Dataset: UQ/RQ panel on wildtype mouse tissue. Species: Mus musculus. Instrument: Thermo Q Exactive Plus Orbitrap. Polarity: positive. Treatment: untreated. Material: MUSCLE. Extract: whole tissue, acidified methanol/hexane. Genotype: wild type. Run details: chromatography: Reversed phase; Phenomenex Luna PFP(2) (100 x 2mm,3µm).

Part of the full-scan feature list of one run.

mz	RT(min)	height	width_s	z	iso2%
875.637	7.41	2.0e4	13	-	-
804.599	7.41	1.9e4	19	-	-
749.538	7.41	1.9e4	12	-	-
812.640	7.42	2.5e4	4	-	-
707.477	7.42	2.4e4	28	-	-
830.640	7.42	2.1e4	6	-	-
705.510	7.42	2.0e4	8	1	-
949.718	7.44	4.5e4	6	-	-
880.616	7.44	3.6e4	9	-	-
796.662	7.44	3.2e4	42	-	-
851.579	7.44	2.9e4	13	-	-
798.672	7.44	2.7e4	12	-	-
904.653	7.44	2.5e4	6	-	-
672.535	7.44	2.2e4	6	-	-
643.370	7.44	1.9e4	23	1	-
652.449	7.45	3.5e4	15	-	-
747.521	7.45	3.2e4	3	-	-
827.596	7.45	3.1e4	15	-	-
793.569	7.45	3.1e4	25	-	-
788.602	7.45	2.7e4	26	1	-
961.710	7.45	2.6e4	10	-	-
971.744	7.45	2.3e4	6	-	-
962.730	7.45	2.1e4	10	-	-
812.632	7.45	2.0e4	5	-	-
877.800	7.46	4.7e4	5	1	-
653.466	7.52	2.5e4	16	-	-
651.453	7.53	3.4e4	19	-	-
879.641	7.54	4.8e4	17	-	-
843.722	7.54	3.9e4	14	-	-
945.736	7.54	3.8e4	9	-	-
963.729	7.54	3.4e4	37	-	-
969.722	7.54	3.2e4	18	-	-
759.578	7.54	3.1e4	31	-	-
815.662	7.54	2.9e4	4	-	-
959.705	7.54	2.8e4	3	-	-
825.580	7.54	2.7e4	14	-	-
666.463	7.54	2.4e4	14	-	-
635.444	7.54	2.1e4	5	-	-
968.732	7.54	2.0e4	6	-	-
956.725	7.54	2.0e4	10	-	-
629.610	7.54	2.0e4	17	-	-
849.593	7.54	2.0e4	4	-	-
862.611	7.54	1.9e4	20	-	-
975.753	7.54	1.9e4	6	-	-
829.618	7.55	3.3e4	25	-	-
903.667	7.55	3.2e4	10	1	-
820.601	7.55	2.8e4	25	-	-
957.704	7.55	2.7e4	66	-	-
948.710	7.55	2.5e4	10	-	-
809.583	7.55	2.5e4	11	-	-
671.464	7.55	2.4e4	4	-	-
761.573	7.55	2.3e4	4	-	-
789.582	7.55	2.2e4	9	-	-
792.567	7.55	2.0e4	20	-	-
856.771	7.56	4.9e4	7	-	-
888.741	7.56	3.5e4	6	-	-
677.478	7.56	3.5e4	23	-	-
648.473	7.56	2.6e4	24	-	-
797.651	7.56	2.6e4	7	-	-
851.786	7.56	2.0e4	9	-	-
686.409	7.57	4.8e4	9	-	-
967.702	7.57	3.6e4	22	-	-
952.696	7.57	3.4e4	20	-	-
671.469	7.57	3.3e4	33	-	-
879.760	7.57	2.8e4	32	-	-
760.577	7.57	2.7e4	11	-	-
796.647	7.57	2.7e4	10	-	-
800.577	7.57	2.6e4	14	-	-
699.396	7.57	2.4e4	12	1	-
954.712	7.57	2.3e4	9	-	-
705.516	7.57	2.1e4	4	-	-
812.631	7.57	2.0e4	8	-	-
970.723	7.57	1.9e4	5	-	-
945.723	7.58	3.5e4	9	-	-
783.618	7.58	3.2e4	4	1	-
930.676	7.58	3.1e4	4	-	-
851.608	7.58	2.1e4	7	-	-
975.739	7.58	2.1e4	5	-	-
844.705	7.58	2.0e4	12	-	-
669.621	7.64	2.2e4	19	-	-
635.455	7.64	2.2e4	9	-	-
666.643	7.65	3.0e4	35	-	-
683.434	7.65	2.5e4	5	-	-
861.624	7.65	2.0e4	7	-	-
928.705	7.66	4.2e4	4	-	-
847.631	7.66	3.0e4	7	-	-
655.493	7.66	2.9e4	6	-	-
856.628	7.66	2.8e4	2	-	-
930.689	7.66	2.4e4	4	-	-
900.792	7.66	2.1e4	6	-	-
824.676	7.66	2.1e4	12	-	-
609.359	7.66	1.9e4	6	-	-
942.735	7.69	3.0e4	6	-	-
640.586	7.69	2.8e4	37	1	-
800.580	7.69	2.7e4	4	-	-
948.729	7.69	2.4e4	5	-	-
755.559	7.69	2.2e4	21	-	-
962.727	7.69	2.2e4	14	-	-
855.627	7.70	4.3e4	8	-	-
811.582	7.70	3.7e4	12	-	-
